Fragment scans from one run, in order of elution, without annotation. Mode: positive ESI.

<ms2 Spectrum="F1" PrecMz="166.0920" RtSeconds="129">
<Mz>77.035 77.040 82.071 84.960 93.074 103.056 106.064 109.074 120.081 121.091 132.086 146.094 148.114 149.117</Mz>
<y>0.09 0.17 0.08 0.55 0.13 0.21 0.16 0.11 1.00 0.24 0.17 0.17 0.87 0.20</y>
</ms2>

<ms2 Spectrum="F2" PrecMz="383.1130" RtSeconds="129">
<Mz>116.075 136.061 139.082 152.043 183.123 185.040 186.052 221.101 222.103 252.102 301.004 340.172 364.170 368.165</Mz>
<y>1.00 0.83 0.67 0.86 0.98 0.73 0.88 0.81 0.67 0.87 0.75 0.77 0.83 0.67</y>
</ms2>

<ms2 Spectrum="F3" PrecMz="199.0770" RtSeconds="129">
<Mz>93.044 107.061 108.066 109.073 109.080 111.046 116.980 121.076 125.023 133.075 135.093 137.060 137.077 163.084</Mz>
<y>0.12 0.30 0.16 0.34 0.59 0.11 0.26 0.67 0.12 0.41 1.00 0.13 0.13 0.20</y>
</ms2>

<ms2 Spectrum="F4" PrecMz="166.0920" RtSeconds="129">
<Mz>77.039 79.056 84.957 84.961 91.053 103.055 106.068 117.055 120.083 121.088 122.100 132.084 148.113 149.114</Mz>
<y>0.16 0.15 0.09 0.23 0.07 0.40 0.33 0.10 0.70 0.15 0.09 0.13 1.00 0.07</y>
</ms2>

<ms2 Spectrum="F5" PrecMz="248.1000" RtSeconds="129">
<Mz>91.059 96.049 110.064 110.985 114.121 120.081 157.095 160.124 175.138 181.020 188.112 202.122 203.116 206.989</Mz>
<y>0.17 0.27 0.19 0.13 0.14 0.79 0.16 0.17 0.15 0.14 0.22 0.13 1.00 0.13</y>
</ms2>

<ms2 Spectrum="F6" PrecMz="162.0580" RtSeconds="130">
<Mz>89.041 90.049 106.068 106.076 116.045 120.083 121.082 133.034 133.078 134.087 145.046 146.099 146.108 147.110</Mz>
<y>0.13 0.13 0.24 0.19 0.37 0.38 0.14 0.14 0.31 0.18 0.13 1.00 0.21 0.18</y>
</ms2>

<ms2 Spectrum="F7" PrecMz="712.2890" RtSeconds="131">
<Mz>175.119 240.140 244.163 248.106 370.193 385.205 405.477 432.164 466.160 507.124 550.251 649.223 694.305 712.299</Mz>
<y>0.02 0.02 0.02 0.03 0.04 0.02 0.02 0.02 0.08 0.02 0.06 0.05 0.05 1.00</y>
</ms2>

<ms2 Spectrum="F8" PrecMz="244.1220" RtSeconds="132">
<Mz>84.046 96.046 97.025 98.096 115.052 116.107 128.060 143.087 144.061 144.071 181.103 182.119 200.124 226.149</Mz>
<y>0.34 1.00 0.18 0.16 0.20 0.38 0.16 0.18 0.20 0.29 0.16 0.18 0.26 0.24</y>
</ms2>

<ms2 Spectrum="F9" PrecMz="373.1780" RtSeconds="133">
<Mz>70.063 84.048 110.075 114.055 120.054 125.000 127.086 136.084 136.091 155.081 211.097 223.055 248.137 294.107</Mz>
<y>0.22 0.13 0.09 0.09 0.08 0.08 0.66 0.09 0.12 1.00 0.11 0.08 0.10 0.19</y>
</ms2>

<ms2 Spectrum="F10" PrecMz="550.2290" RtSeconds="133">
<Mz>178.119 179.122 226.146 244.116 244.163 288.112 289.321 303.002 359.082 370.182 388.185 388.199 442.206 514.233</Mz>
<y>1.00 0.41 0.48 0.51 0.38 0.48 0.35 0.35 0.72 0.66 0.42 0.43 0.37 0.60</y>
</ms2>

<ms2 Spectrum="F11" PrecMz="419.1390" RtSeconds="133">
<Mz>86.101 118.093 133.089 149.073 195.075 203.082 221.090 228.065 235.103 239.105 257.114 258.117 287.100 403.193</Mz>
<y>0.11 0.10 0.18 0.10 0.12 0.18 0.18 0.11 0.17 0.79 1.00 0.33 0.09 0.11</y>
</ms2>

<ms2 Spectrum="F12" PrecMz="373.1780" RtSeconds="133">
<Mz>70.065 96.080 112.095 127.082 127.089 130.050 155.083 169.134 211.109 235.109 252.053 261.923 300.089 338.140</Mz>
<y>0.20 0.09 0.09 0.26 0.73 0.12 1.00 0.13 0.12 0.12 0.10 0.12 0.12 0.14</y>
</ms2>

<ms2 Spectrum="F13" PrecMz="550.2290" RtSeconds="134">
<Mz>112.113 178.128 208.139 244.163 342.173 352.173 353.142 354.170 370.184 388.187 532.230 532.256 533.126 533.333</Mz>
<y>0.33 0.36 0.51 0.28 0.37 0.46 1.00 0.44 0.64 0.26 0.54 0.61 0.33 0.30</y>
</ms2>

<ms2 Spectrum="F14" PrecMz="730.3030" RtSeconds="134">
<Mz>242.134 242.141 397.730 404.194 405.202 426.105 515.257 550.264 632.262 649.213 694.300 712.305 713.307 730.298</Mz>
<y>0.05 0.03 0.04 0.32 0.11 0.03 0.02 0.04 0.07 0.03 0.05 1.00 0.24 0.31</y>
</ms2>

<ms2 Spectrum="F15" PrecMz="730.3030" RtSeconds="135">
<Mz>244.155 262.179 344.191 388.203 404.192 404.214 405.190 405.203 411.998 505.109 712.307 713.306 714.328 730.311</Mz>
<y>0.03 0.03 0.03 0.03 0.49 0.09 0.03 0.12 0.08 0.03 1.00 0.19 0.03 0.93</y>
</ms2>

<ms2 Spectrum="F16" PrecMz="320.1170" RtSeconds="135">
<Mz>86.097 125.043 171.042 173.131 182.070 187.066 210.111 238.122 239.139 256.138 274.142 284.128 284.137 304.142</Mz>
<y>0.24 0.15 0.12 0.20 0.14 0.13 0.23 0.12 0.15 1.00 0.13 0.10 0.09 0.10</y>
</ms2>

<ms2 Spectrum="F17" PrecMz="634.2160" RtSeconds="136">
<Mz>140.071 244.104 256.093 274.104 292.113 375.136 436.163 454.167 454.180 466.176 472.179 514.204 570.151 617.242</Mz>
<y>0.13 1.00 0.18 0.51 0.17 0.11 0.12 0.19 0.12 0.13 0.15 0.13 0.13 0.25</y>
</ms2>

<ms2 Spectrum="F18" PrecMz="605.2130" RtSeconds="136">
<Mz>175.115 175.122 231.116 288.085 290.122 292.126 380.133 389.116 400.666 401.275 443.035 508.217 587.196 587.262</Mz>
<y>0.46 1.00 0.07 0.05 0.12 0.06 0.09 0.11 0.06 0.09 0.07 0.06 0.07 0.07</y>
</ms2>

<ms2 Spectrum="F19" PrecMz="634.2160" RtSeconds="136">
<Mz>120.049 210.098 241.075 244.096 244.110 256.091 274.107 275.118 310.133 414.197 454.178 616.219 617.268 634.212</Mz>
<y>0.19 0.26 0.23 0.88 0.30 0.31 0.36 0.20 0.56 0.24 1.00 0.22 0.17 0.42</y>
</ms2>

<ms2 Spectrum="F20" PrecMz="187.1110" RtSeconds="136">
<Mz>82.070 86.066 89.042 97.074 115.055 115.063 115.084 116.051 124.114 132.087 142.066 144.087 170.057 171.101</Mz>
<y>0.14 0.14 0.27 0.15 1.00 0.35 0.17 0.23 0.14 0.19 0.33 0.21 0.31 0.25</y>
</ms2>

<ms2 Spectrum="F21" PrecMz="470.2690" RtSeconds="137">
<Mz>70.066 86.103 129.103 132.073 215.076 227.104 229.119 229.136 230.121 242.093 351.168 355.055 364.180 452.208</Mz>
<y>0.09 0.07 0.12 0.08 0.12 0.18 1.00 0.19 0.07 0.10 0.06 0.07 0.08 0.07</y>
</ms2>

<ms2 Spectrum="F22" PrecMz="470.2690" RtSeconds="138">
<Mz>70.063 92.037 129.099 132.066 147.073 170.087 174.135 227.099 227.111 228.063 229.120 255.137 298.043 368.139</Mz>
<y>0.11 0.06 0.12 0.06 0.06 0.08 0.09 0.08 0.17 0.06 1.00 0.06 0.06 0.14</y>
</ms2>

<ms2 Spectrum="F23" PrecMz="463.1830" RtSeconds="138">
<Mz>86.104 120.078 179.091 185.042 185.050 200.132 242.104 243.145 302.121 336.108 361.091 383.088 383.139 445.176</Mz>
<y>0.41 0.20 0.24 0.47 1.00 0.21 0.25 0.21 0.20 0.23 0.25 0.32 0.18 0.18</y>
</ms2>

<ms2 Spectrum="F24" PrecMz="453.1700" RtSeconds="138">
<Mz>84.049 86.096 116.069 116.082 139.082 171.053 181.103 209.091 213.097 227.103 228.108 228.116 265.116 342.208</Mz>
<y>0.05 0.05 0.40 0.10 0.05 0.06 0.06 0.16 0.05 1.00 0.06 0.05 0.05 0.11</y>
</ms2>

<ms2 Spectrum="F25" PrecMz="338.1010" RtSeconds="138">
<Mz>115.076 120.082 121.085 123.063 136.088 144.142 146.058 154.091 161.099 176.080 228.067 233.136 268.121 281.156</Mz>
<y>0.16 1.00 0.16 0.13 0.10 0.20 0.19 0.12 0.15 0.11 0.11 0.12 0.12 0.27</y>
</ms2>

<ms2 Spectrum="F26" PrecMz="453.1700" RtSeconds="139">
<Mz>70.062 116.070 116.077 120.056 178.093 181.102 203.027 209.089 209.098 227.102 228.098 245.002 293.115 436.224</Mz>
<y>0.07 0.66 0.22 0.07 0.07 0.06 0.07 0.11 0.12 1.00 0.11 0.06 0.07 0.07</y>
</ms2>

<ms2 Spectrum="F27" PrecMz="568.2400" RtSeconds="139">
<Mz>178.124 208.136 226.145 242.136 242.146 244.153 244.167 262.163 370.186 388.196 404.191 406.206 550.250 551.255</Mz>
<y>0.44 0.06 0.05 0.05 0.05 0.09 0.03 0.03 0.03 0.15 0.09 0.04 1.00 0.24</y>
</ms2>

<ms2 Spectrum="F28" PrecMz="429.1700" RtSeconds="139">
<Mz>70.066 157.103 158.097 188.144 207.085 220.097 227.107 232.066 250.182 250.196 296.008 307.103 411.186 412.229</Mz>
<y>0.14 0.33 0.14 0.19 0.12 0.17 0.30 0.13 1.00 0.25 0.18 0.13 0.12 0.21</y>
</ms2>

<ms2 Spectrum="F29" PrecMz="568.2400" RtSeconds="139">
<Mz>178.123 179.126 208.134 226.142 228.163 242.140 244.151 244.162 262.170 388.201 404.192 532.249 550.248 551.250</Mz>
<y>0.36 0.04 0.06 0.06 0.02 0.18 0.08 0.06 0.04 0.20 0.13 0.02 1.00 0.22</y>
</ms2>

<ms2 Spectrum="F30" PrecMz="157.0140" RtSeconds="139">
<Mz>70.068 72.991 74.941 79.040 86.019 111.042 111.048 115.033 128.046 128.057 129.045 129.074 130.060 130.074</Mz>
<y>0.19 0.09 0.08 0.08 0.07 0.08 0.10 1.00 0.09 0.14 0.07 0.13 0.07 0.14</y>
</ms2>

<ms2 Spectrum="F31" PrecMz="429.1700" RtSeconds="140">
<Mz>70.069 157.100 167.071 179.035 185.092 208.139 208.178 248.152 250.178 250.190 261.144 267.093 267.135 341.120</Mz>
<y>0.12 0.19 0.11 0.12 0.41 0.15 0.12 0.11 1.00 0.38 0.15 0.13 0.14 0.13</y>
</ms2>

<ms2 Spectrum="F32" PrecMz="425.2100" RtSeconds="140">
<Mz>70.061 70.066 132.063 145.037 169.052 169.130 180.106 182.059 188.076 198.132 229.119 229.127 240.133 245.158</Mz>
<y>0.12 0.21 0.24 0.13 0.13 0.28 0.13 0.12 0.12 0.11 1.00 0.40 0.12 0.12</y>
</ms2>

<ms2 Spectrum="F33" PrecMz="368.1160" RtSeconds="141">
<Mz>110.073 120.082 137.010 160.038 160.046 175.118 188.034 206.043 206.051 207.115 217.104 236.129 250.172 269.837</Mz>
<y>0.21 0.25 0.18 0.72 0.43 0.12 1.00 0.96 0.75 0.65 0.12 0.18 0.12 0.12</y>
</ms2>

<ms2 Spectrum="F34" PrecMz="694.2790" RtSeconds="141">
<Mz>208.029 217.085 227.101 370.191 413.216 452.120 578.259 658.263 658.282 659.311 676.284 677.279 677.301 694.288</Mz>
<y>0.06 0.07 0.07 0.06 0.06 0.07 0.06 0.08 0.05 0.09 0.17 0.16 0.19 1.00</y>
</ms2>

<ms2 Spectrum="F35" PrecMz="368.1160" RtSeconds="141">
<Mz>110.070 120.080 120.088 131.090 160.041 161.047 165.111 166.090 188.037 188.047 206.046 207.046 207.064 243.095</Mz>
<y>0.07 0.08 0.09 0.05 0.63 0.06 0.05 0.05 0.41 0.08 1.00 0.07 0.09 0.07</y>
</ms2>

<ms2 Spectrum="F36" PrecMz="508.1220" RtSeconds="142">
<Mz>133.035 220.083 262.122 280.130 328.173 346.089 346.110 347.099 386.996 391.180 411.230 413.107 448.221 508.129</Mz>
<y>0.18 0.17 0.27 0.19 0.25 0.90 0.31 0.21 0.25 0.27 0.18 0.17 0.17 1.00</y>
</ms2>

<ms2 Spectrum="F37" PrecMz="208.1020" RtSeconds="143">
<Mz>77.038 84.960 87.040 87.047 95.059 120.081 122.093 122.101 123.099 148.111 162.126 163.122 176.107 190.126</Mz>
<y>0.12 0.44 0.13 0.33 0.24 0.12 0.90 1.00 0.16 0.54 0.17 0.21 0.13 0.15</y>
</ms2>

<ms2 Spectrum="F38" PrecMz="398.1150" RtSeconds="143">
<Mz>118.033 120.016 147.058 149.074 149.086 151.976 183.065 192.109 197.042 212.135 268.076 281.161 380.133 380.153</Mz>
<y>0.25 0.17 1.00 0.24 0.10 0.08 0.12 0.16 0.09 0.09 0.20 0.08 0.08 0.10</y>
</ms2>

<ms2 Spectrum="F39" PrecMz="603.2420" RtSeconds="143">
<Mz>114.110 156.046 166.065 171.086 200.075 200.089 238.075 244.121 279.155 318.120 401.718 405.110 421.198 560.285</Mz>
<y>0.40 0.34 0.36 0.66 0.37 0.65 0.33 0.64 0.42 0.35 0.83 0.41 1.00 0.44</y>
</ms2>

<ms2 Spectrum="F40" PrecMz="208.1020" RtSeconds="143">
<Mz>84.961 84.966 96.070 104.056 106.065 109.078 119.071 122.097 123.102 148.042 148.112 163.129 190.126 208.100</Mz>
<y>0.37 0.13 0.06 0.07 0.05 0.06 0.05 1.00 0.10 0.05 0.29 0.19 0.12 0.12</y>
</ms2>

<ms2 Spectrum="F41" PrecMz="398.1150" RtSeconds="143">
<Mz>70.066 84.045 110.074 112.085 114.105 133.039 147.059 147.067 184.096 184.108 236.094 251.053 268.080 380.134</Mz>
<y>0.15 0.21 0.23 0.17 0.19 0.16 1.00 0.36 0.19 0.18 0.18 0.17 0.17 0.39</y>
</ms2>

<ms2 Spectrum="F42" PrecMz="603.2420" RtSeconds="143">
<Mz>127.041 146.060 199.192 200.076 202.110 225.006 232.092 235.105 246.130 310.070 357.199 389.380 477.185 488.293</Mz>
<y>0.35 0.34 0.34 0.69 0.53 0.31 0.31 0.33 0.31 1.00 0.34 0.40 0.37 0.37</y>
</ms2>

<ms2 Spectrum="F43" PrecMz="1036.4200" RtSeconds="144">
<Mz>128.910 316.158 574.156 598.190 601.104 673.589 754.052 789.771 826.104 931.534 1018.387 1019.409 1033.327 1036.409</Mz>
<y>0.01 0.01 0.01 0.01 0.01 0.02 0.04 0.01 0.01 0.03 0.10 0.08 0.01 1.00</y>
</ms2>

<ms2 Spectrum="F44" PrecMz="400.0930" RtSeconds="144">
<Mz>84.048 109.029 113.062 127.091 133.045 136.061 140.083 147.063 187.048 187.110 209.139 245.121 256.128 291.097</Mz>
<y>0.17 0.15 0.13 0.28 1.00 0.16 0.17 0.17 0.15 0.13 0.16 0.16 0.17 0.28</y>
</ms2>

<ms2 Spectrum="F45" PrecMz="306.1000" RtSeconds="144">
<Mz>108.081 123.008 136.062 136.079 136.088 137.082 137.094 155.070 171.031 182.093 191.121 290.143 291.039 296.912</Mz>
<y>0.34 0.13 0.21 1.00 0.18 0.55 0.38 0.13 0.11 0.12 0.15 0.12 0.11 0.14</y>
</ms2>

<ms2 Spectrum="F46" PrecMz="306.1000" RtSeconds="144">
<Mz>113.045 114.107 136.075 137.085 155.075 160.079 171.068 173.120 196.089 200.117 218.080 231.087 246.153 274.097</Mz>
<y>0.11 0.11 1.00 0.42 0.10 0.12 0.14 0.10 0.13 0.15 0.11 0.12 0.15 0.11</y>
</ms2>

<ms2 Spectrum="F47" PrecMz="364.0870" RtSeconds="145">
<Mz>97.037 108.089 139.064 139.085 165.069 184.047 202.063 203.068 210.116 224.062 231.089 234.117 235.149 305.142</Mz>
<y>0.12 0.14 0.14 0.08 0.09 0.12 1.00 0.08 0.09 0.08 0.12 0.14 0.08 0.08</y>
</ms2>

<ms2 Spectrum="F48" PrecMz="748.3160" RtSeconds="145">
<Mz>244.152 338.144 385.137 406.206 452.019 467.088 504.234 547.414 608.574 621.311 694.693 730.314 731.320 748.323</Mz>
<y>0.23 0.10 0.08 0.12 0.06 0.09 0.09 0.05 0.05 0.12 0.11 0.43 0.14 1.00</y>
</ms2>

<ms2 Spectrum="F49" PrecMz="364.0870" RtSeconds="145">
<Mz>87.049 111.044 123.085 139.065 144.066 154.054 200.104 202.061 207.041 277.130 288.100 304.135 305.130 305.146</Mz>
<y>0.07 0.07 0.09 0.06 0.07 0.08 0.08 1.00 0.08 0.07 0.12 0.13 0.13 0.12</y>
</ms2>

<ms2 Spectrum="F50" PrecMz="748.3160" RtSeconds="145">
<Mz>244.157 275.136 381.181 478.096 538.002 554.295 619.122 628.259 683.779 728.819 730.301 730.329 731.297 748.322</Mz>
<y>0.13 0.08 0.07 0.07 0.07 0.11 0.07 0.11 0.07 0.09 0.28 0.22 0.08 1.00</y>
</ms2>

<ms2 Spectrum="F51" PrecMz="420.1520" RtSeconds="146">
<Mz>70.070 129.099 138.059 151.053 195.035 258.124 259.126 302.125 303.089 307.074 350.115 356.044 384.157 403.194</Mz>
<y>0.05 0.04 0.04 0.04 0.06 1.00 0.14 0.04 0.06 0.04 0.06 0.06 0.05 0.07</y>
</ms2>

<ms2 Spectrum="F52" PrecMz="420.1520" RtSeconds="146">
<Mz>85.065 97.029 110.077 114.095 128.049 130.066 188.090 209.081 217.102 245.115 258.124 258.161 297.040 385.068</Mz>
<y>0.06 0.08 0.08 0.06 0.06 0.08 0.06 0.07 0.09 0.07 1.00 0.09 0.08 0.06</y>
</ms2>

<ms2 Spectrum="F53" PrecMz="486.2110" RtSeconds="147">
<Mz>129.104 131.032 144.100 145.048 154.048 185.080 203.091 214.091 270.131 285.148 337.060 428.193 429.195 486.207</Mz>
<y>0.19 0.13 0.09 0.09 0.14 0.11 0.09 0.16 0.09 0.10 0.09 1.00 0.34 0.16</y>
</ms2>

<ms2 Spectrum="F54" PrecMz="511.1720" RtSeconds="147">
<Mz>133.063 202.097 229.100 230.084 231.093 247.112 258.115 331.145 332.108 332.120 332.131 349.141 395.111 421.175</Mz>
<y>0.20 0.22 0.27 0.41 0.19 0.18 0.62 0.17 1.00 0.67 0.24 0.76 0.21 0.19</y>
</ms2>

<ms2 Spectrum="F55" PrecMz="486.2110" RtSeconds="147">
<Mz>125.060 128.080 133.043 144.106 154.047 171.074 223.122 230.143 232.124 289.150 324.101 376.810 428.195 429.184</Mz>
<y>0.21 0.16 0.19 0.23 0.22 0.19 0.15 0.18 0.26 0.19 0.17 0.30 1.00 0.17</y>
</ms2>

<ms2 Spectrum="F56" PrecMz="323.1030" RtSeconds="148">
<Mz>70.063 95.070 116.072 120.084 141.076 149.025 150.032 150.063 156.068 166.051 166.059 218.083 264.089 278.115</Mz>
<y>0.10 0.12 0.12 0.16 0.14 1.00 0.08 0.08 0.12 0.17 0.11 0.12 0.25 0.08</y>
</ms2>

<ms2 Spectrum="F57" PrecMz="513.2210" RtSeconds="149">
<Mz>147.029 152.081 175.123 176.082 208.116 263.140 269.121 270.112 287.137 323.180 341.039 366.109 397.159 495.303</Mz>
<y>0.21 0.24 0.20 0.20 0.27 0.23 1.00 0.20 0.19 0.27 0.18 0.23 0.24 0.24</y>
</ms2>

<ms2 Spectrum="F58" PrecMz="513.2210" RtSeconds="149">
<Mz>169.095 176.067 187.108 251.100 256.130 263.020 269.113 269.130 300.171 339.141 418.039 433.151 451.186 453.061</Mz>
<y>0.30 0.21 0.28 0.20 0.28 0.23 1.00 0.42 0.26 0.56 0.39 0.20 0.24 0.24</y>
</ms2>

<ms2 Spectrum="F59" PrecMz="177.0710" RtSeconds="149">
<Mz>77.040 93.054 103.055 106.064 120.080 121.090 132.079 134.097 136.078 144.079 145.093 148.117 162.092 163.107</Mz>
<y>0.17 0.15 0.20 0.15 0.37 1.00 0.14 0.34 0.26 0.16 0.16 0.28 0.23 0.15</y>
</ms2>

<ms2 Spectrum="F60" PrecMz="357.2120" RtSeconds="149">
<Mz>84.079 85.088 86.102 116.070 129.103 130.055 131.082 144.073 213.199 225.134 244.129 245.131 246.154 331.117</Mz>
<y>0.13 0.08 0.15 0.11 1.00 0.09 0.14 0.08 0.17 0.09 0.13 0.13 0.08 0.07</y>
</ms2>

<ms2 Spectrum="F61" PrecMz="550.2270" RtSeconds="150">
<Mz>127.037 183.064 183.076 204.088 217.037 278.977 302.088 382.132 388.195 388.209 404.189 497.491 532.243 533.333</Mz>
<y>0.34 0.76 0.51 0.40 0.34 1.00 0.55 0.44 0.44 0.34 0.45 0.65 0.62 0.57</y>
</ms2>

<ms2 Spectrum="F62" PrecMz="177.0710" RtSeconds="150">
<Mz>79.056 108.079 118.068 120.078 120.087 121.079 121.092 130.073 132.083 134.098 135.104 136.076 144.087 162.093</Mz>
<y>0.19 0.14 0.13 0.13 0.35 0.24 0.97 0.11 0.30 1.00 0.16 0.27 0.23 0.24</y>
</ms2>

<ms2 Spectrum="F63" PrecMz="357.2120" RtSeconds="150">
<Mz>84.045 84.079 114.093 116.074 128.071 129.101 131.096 211.987 213.194 214.201 215.140 224.177 261.095 340.260</Mz>
<y>0.16 0.33 0.21 0.18 0.14 1.00 0.14 0.19 0.23 0.14 0.14 0.15 0.17 0.13</y>
</ms2>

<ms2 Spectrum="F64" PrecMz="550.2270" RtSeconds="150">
<Mz>116.079 175.121 183.066 186.081 231.157 242.140 321.145 352.162 362.156 386.159 388.190 406.221 409.130 532.252</Mz>
<y>1.00 0.56 0.55 0.42 0.32 0.55 0.29 0.36 0.35 0.30 0.30 0.29 0.35 0.36</y>
</ms2>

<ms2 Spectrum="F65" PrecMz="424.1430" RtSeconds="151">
<Mz>110.072 120.079 120.090 200.169 231.106 231.117 234.100 263.051 273.046 279.139 282.097 352.130 406.216 410.160</Mz>
<y>0.13 0.24 0.14 0.11 0.12 0.22 0.18 1.00 0.14 0.15 0.12 0.11 0.15 0.15</y>
</ms2>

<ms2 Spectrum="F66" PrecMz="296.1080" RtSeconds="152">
<Mz>82.067 121.086 132.081 144.073 163.048 164.051 166.094 181.060 192.103 215.128 219.117 236.132 237.074 279.118</Mz>
<y>0.14 0.15 1.00 0.17 0.14 0.15 0.16 0.15 0.48 0.13 0.14 0.15 0.14 0.16</y>
</ms2>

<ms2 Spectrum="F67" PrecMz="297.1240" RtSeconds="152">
<Mz>70.074 120.081 132.082 133.083 159.100 171.071 178.037 191.164 192.103 219.107 219.120 264.089 279.114 280.151</Mz>
<y>0.05 0.10 1.00 0.11 0.07 0.07 0.06 0.06 0.22 0.09 0.09 0.06 0.14 0.07</y>
</ms2>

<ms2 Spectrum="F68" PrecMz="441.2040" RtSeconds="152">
<Mz>110.076 122.064 142.092 169.130 183.152 193.066 200.071 220.074 221.081 221.093 245.116 287.062 320.209 355.215</Mz>
<y>0.05 0.04 0.04 0.11 0.08 0.04 0.05 0.04 0.08 0.05 1.00 0.05 0.05 0.05</y>
</ms2>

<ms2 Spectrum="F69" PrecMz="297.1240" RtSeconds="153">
<Mz>70.072 128.073 132.082 133.083 135.036 153.026 159.089 160.099 170.109 192.098 192.109 219.112 279.112 280.151</Mz>
<y>0.14 0.17 1.00 0.12 0.15 0.12 0.12 0.11 0.13 0.29 0.25 0.19 0.30 0.12</y>
</ms2>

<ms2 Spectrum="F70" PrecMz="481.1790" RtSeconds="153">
<Mz>84.080 108.045 217.097 234.129 259.114 277.126 277.139 284.120 319.152 320.126 320.161 428.196 429.169 464.209</Mz>
<y>0.06 0.08 0.08 0.06 0.08 0.09 0.09 0.08 1.00 0.11 0.18 0.09 0.06 0.08</y>
</ms2>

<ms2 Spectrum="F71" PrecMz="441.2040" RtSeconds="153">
<Mz>70.063 110.062 169.138 175.096 195.085 221.088 226.104 230.106 245.116 267.134 310.153 360.148 424.215 441.198</Mz>
<y>0.12 0.05 0.06 0.05 0.04 0.06 0.04 0.04 1.00 0.04 0.08 0.05 0.06 0.05</y>
</ms2>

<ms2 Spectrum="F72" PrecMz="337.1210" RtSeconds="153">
<Mz>98.065 103.056 112.093 116.070 120.080 134.097 146.060 161.044 161.054 163.036 163.046 175.090 176.072 320.172</Mz>
<y>0.13 0.16 0.14 0.25 1.00 0.20 0.17 0.16 0.23 0.22 0.34 0.16 0.29 0.15</y>
</ms2>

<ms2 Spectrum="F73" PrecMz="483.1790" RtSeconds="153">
<Mz>126.055 134.050 186.082 200.074 232.089 277.117 303.158 304.193 308.122 321.153 413.214 439.224 440.192 466.210</Mz>
<y>0.21 0.14 0.17 0.15 0.17 0.20 0.19 0.35 0.22 1.00 0.17 0.27 0.26 0.18</y>
</ms2>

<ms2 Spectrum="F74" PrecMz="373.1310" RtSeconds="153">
<Mz>86.098 109.028 116.069 129.108 130.046 151.088 151.100 175.117 181.093 211.107 212.114 241.161 249.123 253.169</Mz>
<y>0.14 0.08 0.07 0.07 0.09 0.20 0.07 0.07 0.07 1.00 0.07 0.07 0.06 0.09</y>
</ms2>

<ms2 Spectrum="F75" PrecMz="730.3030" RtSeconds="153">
<Mz>242.139 242.152 404.191 405.199 712.304 713.302 730.311</Mz>
<y>0.05 0.03 1.00 0.16 0.22 0.05 0.37</y>
</ms2>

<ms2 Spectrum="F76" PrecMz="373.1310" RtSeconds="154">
<Mz>70.067 130.050 135.089 151.087 193.099 198.090 199.182 211.108 215.144 228.012 311.193 312.153 330.194 356.135</Mz>
<y>0.06 0.12 0.07 0.32 0.08 0.07 0.10 1.00 0.08 0.07 0.09 0.07 0.07 0.06</y>
</ms2>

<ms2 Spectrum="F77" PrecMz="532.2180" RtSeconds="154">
<Mz>162.056 182.091 207.062 252.090 300.171 353.267 370.199 371.129 371.187 409.153 428.179 495.292 514.238 515.232</Mz>
<y>0.09 0.09 0.13 0.08 0.15 0.12 0.24 0.08 0.12 0.08 0.08 0.08 1.00 0.18</y>
</ms2>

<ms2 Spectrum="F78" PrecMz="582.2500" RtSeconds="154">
<Mz>114.101 165.068 178.124 178.132 208.131 222.146 233.069 361.098 413.094 422.193 485.239 546.265 564.257 564.293</Mz>
<y>0.27 0.34 1.00 0.29 0.34 0.35 0.34 0.27 0.27 0.38 0.33 0.36 0.71 0.27</y>
</ms2>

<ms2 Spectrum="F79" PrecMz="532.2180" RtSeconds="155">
<Mz>129.108 143.041 207.079 208.067 232.087 268.149 270.102 326.145 342.153 370.182 383.125 514.223 514.242 515.232</Mz>
<y>0.21 0.21 0.21 0.20 0.16 0.23 0.31 0.19 0.15 0.27 0.16 1.00 0.82 0.48</y>
</ms2>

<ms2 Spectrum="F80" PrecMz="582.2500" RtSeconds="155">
<Mz>110.075 116.073 145.053 178.123 179.131 208.132 222.151 226.141 338.144 434.196 436.260 531.135 564.261 565.273</Mz>
<y>0.42 0.34 0.40 0.91 0.34 0.27 1.00 0.72 0.30 0.35 0.32 0.30 0.73 0.41</y>
</ms2>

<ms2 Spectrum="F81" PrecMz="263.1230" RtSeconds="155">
<Mz>121.091 122.064 129.046 130.028 134.092 136.045 148.046 159.048 160.044 163.105 186.058 202.121 229.142 231.144</Mz>
<y>0.17 0.19 0.16 0.42 0.16 0.18 0.29 0.13 0.29 0.17 1.00 0.15 0.15 0.15</y>
</ms2>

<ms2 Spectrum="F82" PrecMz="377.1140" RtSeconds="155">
<Mz>84.082 110.072 114.056 140.046 151.097 155.073 163.046 203.109 203.125 215.085 268.134 269.133 315.145 360.218</Mz>
<y>0.48 0.39 0.72 1.00 0.44 0.56 0.43 0.71 0.39 0.73 0.38 0.52 0.68 0.45</y>
</ms2>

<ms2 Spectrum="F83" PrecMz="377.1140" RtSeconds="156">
<Mz>104.057 116.069 140.046 146.055 152.077 155.069 173.140 181.040 187.075 254.102 265.147 280.139 292.120 351.158</Mz>
<y>0.27 0.23 1.00 0.30 0.32 0.29 0.24 0.23 0.23 0.35 0.26 0.31 0.25 0.23</y>
</ms2>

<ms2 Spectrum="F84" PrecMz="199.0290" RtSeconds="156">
<Mz>77.037 77.043 95.048 97.032 111.043 125.023 125.033 128.046 128.055 140.043 140.051 141.050 154.059 170.091</Mz>
<y>0.16 0.13 0.12 0.21 0.09 1.00 0.15 0.08 0.09 0.38 0.85 0.09 0.08 0.08</y>
</ms2>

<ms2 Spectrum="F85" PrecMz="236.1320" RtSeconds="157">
<Mz>97.058 105.068 108.041 108.054 121.092 122.097 136.039 136.111 148.079 157.094 162.129 218.154 218.162 236.131</Mz>
<y>0.16 0.15 0.18 0.18 0.34 1.00 0.23 0.14 0.13 0.13 0.28 0.16 0.15 0.30</y>
</ms2>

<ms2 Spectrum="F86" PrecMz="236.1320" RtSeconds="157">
<Mz>91.055 95.060 97.064 115.075 121.089 122.094 122.103 136.077 160.116 162.126 190.126 200.149 218.152 218.164</Mz>
<y>0.42 0.25 0.35 0.26 1.00 0.96 0.63 0.26 0.27 0.73 0.44 0.25 0.34 0.26</y>
</ms2>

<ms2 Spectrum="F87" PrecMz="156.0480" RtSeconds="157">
<Mz>98.092 113.046 115.061 117.060 127.050 127.057 128.046 128.059 128.076 129.059 129.070 130.077 154.063 154.071</Mz>
<y>0.15 0.15 0.34 0.17 0.23 0.20 0.39 1.00 0.20 0.34 0.69 0.15 0.26 0.18</y>
</ms2>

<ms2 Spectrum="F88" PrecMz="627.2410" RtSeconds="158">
<Mz>207.064 224.058 251.091 252.100 284.058 285.076 286.074 316.127 400.104 447.158 447.174 447.187 448.166 448.193</Mz>
<y>0.11 0.11 1.00 0.13 0.27 0.11 0.13 0.07 0.08 0.17 0.11 0.07 0.14 0.06</y>
</ms2>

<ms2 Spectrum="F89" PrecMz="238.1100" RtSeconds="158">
<Mz>68.052 84.045 91.055 93.069 114.057 115.028 124.081 125.049 134.095 134.105 138.056 142.052 145.087 156.066</Mz>
<y>0.34 0.23 0.17 0.22 1.00 0.22 0.19 0.30 1.00 0.33 0.28 0.34 0.26 0.40</y>
</ms2>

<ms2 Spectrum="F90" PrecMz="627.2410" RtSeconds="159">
<Mz>83.063 145.017 156.076 188.083 207.061 251.091 252.098 284.063 286.064 286.077 338.121 447.149 447.166 447.199</Mz>
<y>0.13 0.12 0.09 0.11 0.11 1.00 0.21 0.24 0.10 0.22 0.11 0.15 0.27 0.12</y>
</ms2>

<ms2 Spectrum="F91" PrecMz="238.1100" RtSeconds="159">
<Mz>68.052 84.045 108.054 114.054 119.065 121.093 122.096 125.045 134.095 134.104 134.108 156.070 178.119 192.140</Mz>
<y>0.44 0.66 0.19 1.00 0.21 0.20 0.28 0.19 0.97 0.57 0.25 0.22 0.24 0.19</y>
</ms2>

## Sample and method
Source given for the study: cover crops
Preparation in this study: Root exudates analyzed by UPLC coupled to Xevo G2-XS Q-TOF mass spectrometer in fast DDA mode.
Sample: material: root exudate
Title: CoverCrop RootExudates LCMS/MS DDA
Keywords: cover crops
